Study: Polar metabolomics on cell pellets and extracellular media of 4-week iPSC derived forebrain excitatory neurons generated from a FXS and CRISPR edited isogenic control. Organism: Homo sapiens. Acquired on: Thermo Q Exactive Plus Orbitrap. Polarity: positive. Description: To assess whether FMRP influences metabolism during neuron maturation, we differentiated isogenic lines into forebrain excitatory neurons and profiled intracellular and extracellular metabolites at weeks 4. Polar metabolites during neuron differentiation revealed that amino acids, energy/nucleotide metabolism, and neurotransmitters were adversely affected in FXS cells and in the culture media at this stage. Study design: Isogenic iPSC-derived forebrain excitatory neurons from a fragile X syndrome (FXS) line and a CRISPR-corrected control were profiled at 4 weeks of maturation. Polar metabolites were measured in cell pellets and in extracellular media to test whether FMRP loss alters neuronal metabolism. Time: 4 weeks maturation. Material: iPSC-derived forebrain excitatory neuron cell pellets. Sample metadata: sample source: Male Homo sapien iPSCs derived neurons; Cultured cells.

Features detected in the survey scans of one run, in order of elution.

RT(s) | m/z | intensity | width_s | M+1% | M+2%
262 | 163.112 | 4.6e4 | 12 | - | -
263 | 306.128 | 6.3e5 | 42 | - | -
263 | 149.092 | 2.0e5 | 26 | - | -
263 | 483.192 | 7.9e4 | 32 | - | -
263 | 365.207 | 7.3e4 | 82 | - | -
263 | 475.170 | 7.1e4 | 17 | - | -
263 | 137.059 | 6.2e4 | 16 | - | -
263 | 297.243 | 5.2e4 | 13 | - | -
263 | 258.108 | 4.6e4 | 26 | - | -
263 | 232.170 | 4.3e4 | 7 | - | -
265 | 173.092 | 5.6e4 | 42 | - | -
265 | 220.223 | 4.0e4 | 9 | - | -
266 | 125.038 | 5.7e4 | 78 | - | -
268 | 115.070 | 3.4e5 | 9 | - | -
268 | 136.087 | 1.7e5 | 137 | - | -
268 | 290.153 | 9.9e4 | 27 | - | -
268 | 246.114 | 9.4e4 | 20 | - | -
268 | 102.067 | 7.9e4 | 27 | - | -
268 | 218.160 | 5.6e4 | 12 | - | -
268 | 242.113 | 5.2e4 | 19 | - | -
268 | 238.180 | 5.0e4 | 13 | - | -
268 | 152.022 | 4.5e4 | 7 | - | -
269 | 90.055 | 3.8e5 | 52 | - | -
269 | 220.129 | 2.7e5 | 33 | - | -
269 | 85.029 | 2.3e5 | 25 | - | -
269 | 324.092 | 1.6e5 | 35 | - | -
269 | 107.061 | 1.6e5 | 136 | - | -
269 | 99.092 | 1.1e5 | 129 | - | -
269 | 250.043 | 1.1e5 | 12 | - | -
269 | 218.103 | 1.0e5 | 13 | - | -
269 | 83.086 | 8.2e4 | 16 | - | -
269 | 185.100 | 7.6e4 | 35 | - | -
269 | 138.049 | 6.2e4 | 9 | - | -
269 | 98.024 | 6.0e4 | 20 | - | -
269 | 94.046 | 5.5e4 | 12 | - | -
269 | 286.958 | 5.4e4 | 56 | - | -
269 | 122.097 | 5.1e4 | 10 | - | -
271 | 210.134 | 4.1e5 | 23 | - | -
271 | 258.074 | 3.3e5 | 25 | - | -
271 | 136.048 | 3.1e5 | 12 | - | -
271 | 218.150 | 2.1e5 | 16 | - | -
271 | 275.075 | 2.0e5 | 20 | - | -
271 | 72.045 | 7.4e4 | 119 | - | -
271 | 138.103 | 6.8e4 | 94 | - | -
271 | 238.143 | 5.4e4 | 10 | - | -
271 | 220.013 | 5.2e4 | 25 | - | -
272 | 267.077 | 3.5e5 | 26 | - | -
272 | 428.275 | 1.6e5 | 132 | - | -
272 | 98.061 | 1.3e5 | 56 | - | -
272 | 284.197 | 1.3e5 | 48 | - | -
272 | 219.136 | 1.3e5 | 22 | - | -
272 | 160.097 | 1.1e5 | 56 | - | -
272 | 291.049 | 9.7e4 | 17 | - | -
272 | 453.187 | 8.2e4 | 13 | - | -
272 | 175.108 | 6.8e4 | 7 | - | -
272 | 275.103 | 6.6e4 | 9 | - | -
272 | 265.155 | 6.4e4 | 39 | - | -
272 | 124.041 | 6.3e4 | 56 | - | -
272 | 84.064 | 6.1e4 | 10 | - | -
272 | 142.159 | 5.1e4 | 12 | - | -
273 | 86.061 | 6.7e5 | 37 | - | -
273 | 260.072 | 3.2e5 | 29 | - | -
273 | 227.085 | 2.7e5 | 29 | - | -
273 | 138.055 | 8.2e4 | 124 | - | -
275 | 218.128 | 2.3e5 | 26 | - | -
275 | 119.069 | 2.0e5 | 6 | - | -
275 | 226.024 | 1.3e5 | 19 | - | -
275 | 261.121 | 1.1e5 | 13 | - | -
275 | 236.073 | 1.1e5 | 16 | - | -
275 | 326.146 | 1.0e5 | 16 | - | -
275 | 75.056 | 9.5e4 | 88 | - | -
275 | 155.093 | 6.7e4 | 10 | - | -
276 | 98.097 | 3.1e5 | 166 | - | -
276 | 184.181 | 1.5e5 | 100 | - | -
278 | 70.066 | 2.8e5 | 120 | - | -
278 | 102.047 | 2.6e5 | 6 | - | -
278 | 146.118 | 2.2e5 | 22 | - | -
278 | 245.149 | 2.2e5 | 29 | - | -
278 | 410.174 | 1.7e5 | 13 | - | -
278 | 159.065 | 1.1e5 | 26 | - | -
278 | 139.087 | 1.1e5 | 14 | - | -
278 | 112.112 | 1.0e5 | 14 | - | -
278 | 176.092 | 9.5e4 | 22 | - | -
278 | 159.149 | 8.9e4 | 29 | - | -
278 | 761.588 | 8.7e4 | 10 | - | -
278 | 285.124 | 8.3e4 | 10 | - | -
279 | 77.039 | 2.8e5 | 6 | - | -
279 | 140.038 | 1.8e5 | 11 | - | -
279 | 193.095 | 1.5e5 | 9 | - | -
279 | 100.051 | 1.5e5 | 17 | - | -
279 | 157.134 | 8.3e4 | 129 | - | -
281 | 250.051 | 7.9e5 | 30 | - | -
281 | 85.029 | 4.2e5 | 11 | - | -
281 | 258.170 | 2.2e5 | 11 | - | -
281 | 278.248 | 1.4e5 | 100 | - | -
282 | 237.087 | 4.6e5 | 14 | - | -
282 | 215.139 | 3.5e5 | 42 | - | -
282 | 166.062 | 3.2e5 | 10 | - | -
282 | 77.039 | 3.1e5 | 6 | - | -
282 | 760.583 | 2.5e5 | 27 | - | -
282 | 122.081 | 2.3e5 | 36 | - | -
282 | 200.184 | 2.0e5 | 9 | - | -
282 | 105.045 | 1.3e5 | 14 | - | -
283 | 105.066 | 7.6e5 | 14 | - | -
283 | 214.091 | 7.1e5 | 31 | - | -
283 | 102.047 | 5.1e5 | 14 | - | -
283 | 166.157 | 3.5e5 | 17 | - | -
283 | 120.124 | 2.8e5 | 23 | - | -
283 | 123.067 | 1.3e5 | 23 | - | -
285 | 166.101 | 8.0e5 | 17 | - | -
285 | 120.090 | 6.1e5 | 17 | - | -
285 | 191.090 | 5.8e5 | 16 | - | -
285 | 120.092 | 5.5e5 | 13 | - | -
285 | 119.073 | 4.9e5 | 11 | - | -
285 | 244.063 | 2.7e5 | 20 | - | -
285 | 404.218 | 1.8e5 | 17 | - | -
285 | 441.097 | 1.7e5 | 21 | - | -
285 | 109.076 | 1.6e5 | 14 | - | -
285 | 216.232 | 1.6e5 | 23 | - | -
285 | 141.066 | 1.2e5 | 13 | - | -
285 | 329.182 | 1.0e5 | 11 | - | -
286 | 161.108 | 7.1e5 | 10 | - | -
286 | 93.070 | 2.5e5 | 19 | - | -
286 | 298.115 | 2.3e5 | 26 | - | -
286 | 117.103 | 2.1e5 | 23 | - | -
286 | 151.097 | 1.5e5 | 14 | - | -
286 | 106.065 | 1.4e5 | 20 | - | -
286 | 394.161 | 1.3e5 | 20 | - | -
288 | 148.076 | 8.3e5 | 14 | - | -
288 | 223.119 | 6.4e5 | 30 | - | -
288 | 121.065 | 5.2e5 | 17 | - | -
288 | 132.081 | 3.3e5 | 9 | - | -
288 | 734.568 | 2.9e5 | 19 | - | -
288 | 182.081 | 2.9e5 | 17 | - | -
288 | 224.112 | 2.8e5 | 30 | - | -
288 | 388.198 | 2.5e5 | 20 | - | -
288 | 80.050 | 2.3e5 | 11 | - | -
288 | 125.098 | 1.7e5 | 21 | - | -
288 | 137.082 | 1.7e5 | 142 | - | -
288 | 79.042 | 1.5e5 | 36 | - | -
288 | 253.122 | 1.5e5 | 27 | - | -
288 | 217.119 | 1.3e5 | 19 | - | -
289 | 188.068 | 7.4e5 | 19 | - | -
289 | 105.070 | 4.6e5 | 16 | - | -
289 | 192.102 | 4.3e5 | 21 | - | -
289 | 518.213 | 3.7e5 | 13 | - | -
289 | 462.076 | 3.6e5 | 17 | - | -
289 | 77.039 | 3.6e5 | 9 | - | -
289 | 171.103 | 2.9e5 | 14 | - | -
289 | 96.045 | 1.8e5 | 29 | - | -
289 | 284.197 | 1.5e5 | 20 | - | -
291 | 166.098 | 6.5e5 | 17 | - | -
291 | 120.088 | 5.5e5 | 17 | - | -
291 | 175.002 | 4.3e5 | 14 | - | -
291 | 166.105 | 4.0e5 | 6 | - | -
291 | 397.111 | 3.0e5 | 23 | - | -
291 | 109.075 | 2.7e5 | 16 | - | -
291 | 496.089 | 1.7e5 | 29 | - | -
292 | 241.155 | 4.4e5 | 33 | - | -
292 | 194.085 | 3.2e5 | 31 | - | -
292 | 126.066 | 3.1e5 | 98 | - | -
292 | 250.080 | 2.2e5 | 10 | - | -
292 | 277.199 | 2.0e5 | 56 | - | -
292 | 149.071 | 1.3e5 | 21 | - | -
293 | 202.107 | 1.5e5 | 17 | - | -
293 | 98.061 | 1.5e5 | 20 | - | -
293 | 87.056 | 1.3e5 | 29 | - | -
293 | 255.145 | 1.3e5 | 7 | - | -
295 | 229.155 | 7.1e5 | 30 | - | -
295 | 138.043 | 2.2e5 | 13 | - | -
295 | 217.155 | 2.1e5 | 37 | - | -
296 | 267.174 | 5.0e5 | 26 | - | -
296 | 116.107 | 2.1e5 | 73 | - | -
296 | 144.138 | 1.7e5 | 6 | - | -
296 | 172.097 | 1.5e5 | 9 | - | -
296 | 141.066 | 1.3e5 | 6 | - | -
296 | 455.188 | 1.3e5 | 6 | - | -
296 | 146.118 | 9.5e4 | 10 | - | -
298 | 220.069 | 7.2e5 | 13 | - | -
298 | 283.070 | 5.9e5 | 17 | - | -
298 | 114.055 | 4.7e5 | 30 | - | -
298 | 182.104 | 4.0e5 | 14 | - | -
298 | 93.045 | 3.9e5 | 7 | - | -
298 | 228.098 | 3.4e5 | 19 | - | -
298 | 472.176 | 3.1e5 | 16 | - | -
298 | 236.043 | 1.7e5 | 10 | - | -
298 | 143.154 | 1.4e5 | 11 | - | -
298 | 164.070 | 1.2e5 | 11 | - | -
299 | 139.098 | 8.1e5 | 13 | - | -
299 | 302.114 | 5.8e5 | 17 | - | -
299 | 278.065 | 2.8e5 | 11 | - | -
299 | 284.207 | 1.7e5 | 27 | - | -
299 | 400.244 | 1.2e5 | 9 | - | -
299 | 409.175 | 1.2e5 | 14 | - | -
299 | 299.044 | 1.1e5 | 9 | - | -
299 | 97.040 | 9.3e4 | 9 | - | -
299 | 83.086 | 8.6e4 | 6 | - | -
299 | 397.126 | 7.4e4 | 6 | - | -
301 | 263.084 | 3.7e5 | 16 | - | -
301 | 136.076 | 3.4e5 | 43 | - | -
301 | 279.059 | 3.1e5 | 23 | - | -
301 | 125.108 | 1.6e5 | 27 | - | -
301 | 149.082 | 1.1e5 | 13 | - | -
301 | 237.196 | 9.3e4 | 14 | - | -
302 | 95.061 | 7.2e5 | 19 | - | -
302 | 678.193 | 3.7e5 | 20 | 31 | -
302 | 720.294 | 1.8e5 | 17 | - | -
303 | 138.066 | 2.6e5 | 31 | - | -
303 | 137.082 | 1.8e5 | 19 | - | -
303 | 416.373 | 1.8e5 | 19 | - | -
303 | 228.232 | 1.6e5 | 23 | - | -
303 | 82.052 | 1.3e5 | 14 | - | -
303 | 163.098 | 1.2e5 | 20 | - | -
303 | 169.133 | 1.1e5 | 14 | - | -
305 | 262.165 | 8.8e5 | 27 | - | -
305 | 466.196 | 5.0e5 | 13 | - | -
305 | 568.159 | 2.3e5 | 13 | - | -
305 | 521.169 | 2.1e5 | 20 | - | -
305 | 657.214 | 1.5e5 | 13 | - | -
305 | 142.123 | 1.1e5 | 10 | - | -
305 | 81.920 | 9.3e4 | 6 | - | -
306 | 198.074 | 7.9e5 | 23 | 12 | -
306 | 90.092 | 7.8e5 | 96 | - | -
306 | 419.196 | 1.4e5 | 19 | - | -
306 | 169.097 | 1.2e5 | 16 | - | -
306 | 159.149 | 1.0e5 | 19 | - | -
306 | 82.066 | 1.0e5 | 9 | - | -
308 | 198.106 | 7.3e5 | 10 | - | -
308 | 157.080 | 5.0e5 | 33 | - | -
308 | 200.095 | 4.8e5 | 16 | - | -
308 | 447.191 | 3.6e5 | 16 | - | -
308 | 759.266 | 3.5e5 | 13 | 40 | -
308 | 710.274 | 3.0e5 | 14 | - | -
308 | 198.112 | 2.7e5 | 16 | - | -
308 | 753.255 | 2.1e5 | 19 | - | -
308 | 99.091 | 2.1e5 | 7 | - | -
308 | 372.319 | 1.7e5 | 175 | - | -
308 | 182.165 | 1.5e5 | 23 | - | -
308 | 517.157 | 1.1e5 | 14 | - | -
309 | 501.182 | 4.3e5 | 19 | - | -
309 | 192.065 | 3.8e5 | 14 | - | -
309 | 327.206 | 2.6e5 | 24 | - | -
309 | 207.107 | 2.6e5 | 17 | - | -
309 | 438.193 | 2.3e5 | 9 | - | -
309 | 117.139 | 2.3e5 | 13 | - | -
309 | 152.071 | 1.7e5 | 13 | - | -
309 | 451.222 | 1.4e5 | 10 | - | -
309 | 114.128 | 1.1e5 | 17 | - | -
311 | 438.181 | 4.2e5 | 30 | - | -
311 | 136.087 | 2.6e5 | 34 | - | -
311 | 409.211 | 2.3e5 | 21 | - | -
311 | 538.119 | 1.5e5 | 14 | - | -
311 | 112.076 | 1.4e5 | 11 | - | -
311 | 167.093 | 1.3e5 | 7 | - | -
312 | 73.077 | 8.6e5 | 7 | - | -
312 | 97.077 | 7.3e5 | 91 | - | -
312 | 81.045 | 4.0e5 | 6 | - | -
312 | 94.066 | 2.7e5 | 19 | - | -
312 | 84.081 | 2.7e5 | 24 | - | -
312 | 85.077 | 2.5e5 | 14 | - | -
312 | 451.197 | 2.1e5 | 18 | - | -
312 | 227.175 | 2.0e5 | 24 | - | -
312 | 109.076 | 1.8e5 | 29 | - | -
312 | 101.071 | 1.8e5 | 108 | - | -
312 | 156.073 | 1.1e5 | 11 | - | -
312 | 153.089 | 1.0e5 | 11 | - | -
313 | 76.076 | 4.2e5 | 23 | - | -
313 | 342.169 | 3.3e5 | 43 | - | -
313 | 120.102 | 3.1e5 | 7 | - | -
313 | 740.285 | 2.0e5 | 11 | - | -
313 | 101.108 | 1.6e5 | 23 | - | -
313 | 81.920 | 1.4e5 | 20 | - | -
313 | 89.071 | 1.4e5 | 24 | - | -
316 | 450.194 | 9.3e5 | 28 | - | -
316 | 460.215 | 7.7e5 | 33 | 29 | -
316 | 198.178 | 3.6e5 | 28 | - | -
316 | 172.133 | 2.5e5 | 14 | - | -
318 | 99.091 | 3.3e5 | 9 | - | -
318 | 286.159 | 3.2e5 | 17 | - | -
318 | 377.217 | 1.4e5 | 14 | - | -
319 | 93.045 | 9.0e5 | 31 | - | -
319 | 88.022 | 1.9e5 | 33 | - | -
319 | 535.121 | 1.9e5 | 13 | - | -
319 | 184.181 | 1.8e5 | 18 | - | -
320 | 114.111 | 2.3e5 | 124 | - | -
320 | 140.082 | 2.3e5 | 192 | - | -
320 | 205.120 | 2.1e5 | 14 | - | -
322 | 238.988 | 5.6e5 | 27 | - | -
322 | 607.238 | 4.3e5 | 17 | - | -
322 | 239.072 | 3.8e5 | 13 | - | -
322 | 198.114 | 3.2e5 | 16 | - | -
323 | 119.090 | 5.3e5 | 7 | - | -
323 | 717.301 | 4.4e5 | 27 | - | -
323 | 976.385 | 4.2e5 | 33 | - | -
323 | 239.144 | 4.1e5 | 9 | - | -
323 | 111.069 | 2.9e5 | 21 | - | -
323 | 105.045 | 2.0e5 | 28 | - | -
323 | 82.052 | 2.0e5 | 26 | - | -
323 | 326.174 | 1.9e5 | 16 | - | -
325 | 162.076 | 4.7e5 | 18 | - | -
325 | 74.061 | 4.3e5 | 28 | - | -
325 | 181.080 | 3.7e5 | 27 | - | -
326 | 239.126 | 8.3e5 | 16 | - | -
326 | 239.133 | 7.9e5 | 17 | - | -
326 | 198.069 | 7.7e5 | 21 | - | -
326 | 80.050 | 7.4e5 | 24 | - | -
326 | 198.103 | 5.2e5 | 11 | - | -
326 | 99.091 | 5.1e5 | 10 | - | -
326 | 132.113 | 4.7e5 | 13 | - | -
326 | 86.091 | 3.3e5 | 21 | - | -
326 | 91.030 | 2.1e5 | 18 | - | -
328 | 480.203 | 8.6e5 | 27 | - | -
328 | 953.400 | 7.3e5 | 24 | 44 | -
328 | 85.029 | 5.2e5 | 20 | - | -
328 | 134.071 | 3.4e5 | 31 | - | -
328 | 130.050 | 3.0e5 | 44 | - | -
328 | 221.095 | 2.6e5 | 17 | - | -
328 | 132.117 | 2.5e5 | 21 | - | -
328 | 179.064 | 2.5e5 | 253 | - | -
329 | 86.094 | 9.5e5 | 11 | - | -
329 | 132.095 | 5.9e5 | 17 | - | -
329 | 106.087 | 5.0e5 | 27 | - | -
329 | 152.037 | 4.1e5 | 20 | - | -
329 | 132.151 | 3.9e5 | 18 | - | -
329 | 86.101 | 3.9e5 | 17 | - | -
329 | 79.042 | 3.2e5 | 21 | - | -
329 | 657.214 | 2.5e5 | 21 | - | -
330 | 132.110 | 6.0e5 | 16 | - | -
330 | 125.082 | 2.7e5 | 54 | - | -
330 | 84.045 | 2.7e5 | 59 | - | -
330 | 242.099 | 2.5e5 | 14 | - | -
330 | 115.076 | 2.2e5 | 16 | - | -
332 | 716.306 | 7.4e5 | 27 | - | -
333 | 87.094 | 5.7e5 | 20 | - | -
333 | 99.091 | 5.0e5 | 7 | - | -
333 | 977.382 | 2.9e5 | 35 | - | -
333 | 172.133 | 2.6e5 | 49 | - | -
335 | 239.067 | 5.2e5 | 27 | - | -
335 | 239.147 | 3.4e5 | 14 | - | -
335 | 195.123 | 2.7e5 | 50 | - | -
335 | 137.082 | 1.6e5 | 46 | - | -
336 | 975.384 | 9.3e5 | 34 | - | -
336 | 739.282 | 6.5e5 | 17 | - | -
336 | 102.092 | 2.3e5 | 52 | - | -
336 | 105.045 | 1.9e5 | 13 | - | -
337 | 656.211 | 9.1e5 | 24 | - | -
337 | 239.072 | 3.3e5 | 7 | - | -
337 | 753.255 | 2.5e5 | 14 | - | -
337 | 70.066 | 2.4e5 | 10 | - | -
337 | 151.057 | 2.2e5 | 10 | - | -
339 | 353.210 | 5.1e5 | 27 | - | -
339 | 188.065 | 3.5e5 | 13 | - | -
339 | 132.087 | 2.5e5 | 6 | - | -
339 | 99.091 | 2.0e5 | 6 | - | -
339 | 106.049 | 1.8e5 | 14 | - | -
339 | 127.123 | 1.7e5 | 6 | - | -
339 | 166.097 | 1.7e5 | 13 | - | -
339 | 167.090 | 1.7e5 | 13 | - | -
339 | 117.057 | 1.4e5 | 14 | - | -
340 | 515.161 | 8.3e5 | 14 | 24 | -
340 | 297.159 | 6.7e5 | 17 | - | -
340 | 109.064 | 4.2e5 | 11 | - | -
340 | 710.273 | 3.1e5 | 9 | - | -
340 | 327.206 | 2.3e5 | 13 | - | -
340 | 155.069 | 2.2e5 | 11 | - | -
340 | 394.171 | 2.2e5 | 9 | - | -
340 | 141.102 | 1.2e5 | 39 | - | -
340 | 119.069 | 1.2e5 | 13 | - | -
342 | 102.055 | 6.7e5 | 13 | - | -
342 | 759.266 | 3.2e5 | 6 | - | -
342 | 87.027 | 2.9e5 | 14 | - | -
342 | 158.118 | 2.6e5 | 31 | - | -
342 | 720.295 | 2.2e5 | 7 | - | -
342 | 143.073 | 2.0e5 | 16 | - | -
342 | 144.102 | 2.0e5 | 43 | - | -
342 | 200.165 | 1.6e5 | 17 | - | -
342 | 158.068 | 1.4e5 | 11 | - | -
342 | 115.055 | 1.1e5 | 13 | - | -
342 | 174.149 | 8.5e4 | 11 | - | -
343 | 302.114 | 6.8e5 | 13 | - | -
343 | 472.176 | 3.7e5 | 10 | - | -
343 | 174.128 | 2.4e5 | 101 | - | -
343 | 279.159 | 2.3e5 | 45 | - | -
343 | 151.058 | 2.2e5 | 9 | - | -
343 | 521.169 | 2.1e5 | 9 | - | -
343 | 189.067 | 2.1e5 | 14 | - | -
343 | 298.154 | 2.1e5 | 16 | - | -
343 | 246.124 | 1.8e5 | 9 | - | -
343 | 163.098 | 1.3e5 | 37 | - | -
343 | 155.082 | 1.2e5 | 40 | - | -
343 | 213.094 | 9.6e4 | 14 | - | -
343 | 167.082 | 8.8e4 | 35 | - | -
345 | 678.193 | 6.4e5 | 11 | 27 | -
345 | 147.113 | 5.8e5 | 31 | - | -
345 | 283.070 | 5.4e5 | 11 | - | -
345 | 164.092 | 5.1e5 | 23 | - | -
345 | 170.060 | 4.9e5 | 16 | - | -
345 | 127.087 | 4.5e5 | 54 | - | -
345 | 130.065 | 3.0e5 | 14 | - | -
345 | 206.094 | 2.6e5 | 13 | - | -
